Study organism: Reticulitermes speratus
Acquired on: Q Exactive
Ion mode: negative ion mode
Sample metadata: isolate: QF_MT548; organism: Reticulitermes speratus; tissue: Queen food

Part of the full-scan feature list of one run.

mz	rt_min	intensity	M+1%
411.2546	25.16	3.4e4	-
556.7994	25.16	2.1e4	-
400.8382	25.16	8.7e3	-
757.3754	25.19	3.6e4	-
395.2802	25.19	3.5e4	33
690.4043	25.19	1.7e4	-
521.2176	25.19	1.1e4	-
741.4013	25.22	1.8e4	-
500.7880	25.40	6.1e4	-
348.8614	25.40	3.7e4	-
507.8014	25.40	3.3e4	-
390.8729	25.40	3.3e4	-
608.8141	25.42	8.2e3	-
505.8059	25.81	9.0e4	-
221.9474	25.81	8.6e4	-
381.8604	25.81	8.5e4	-
311.8536	25.81	7.1e4	-
239.9501	25.81	7.0e4	-
356.8325	25.81	6.9e4	-
232.9318	25.81	6.6e4	-
225.8980	25.81	6.5e4	-
306.8606	25.81	5.4e4	-
252.9174	25.81	5.3e4	-
613.7661	25.81	5.1e4	-
596.7586	25.81	4.5e4	-
591.7638	25.81	4.3e4	-
506.7815	25.81	4.0e4	-
337.8642	25.81	4.0e4	-
392.8722	25.81	4.0e4	-
229.9378	25.81	3.8e4	-
266.9696	25.81	3.7e4	-
412.1944	25.81	3.5e4	-
342.8565	25.81	3.4e4	-
264.0314	25.81	3.3e4	-
344.8669	25.81	3.3e4	-
377.8466	25.81	3.2e4	-
434.8221	25.81	3.1e4	-
428.8284	25.81	3.0e4	-
450.8700	25.81	2.9e4	-
412.8540	25.81	2.8e4	-
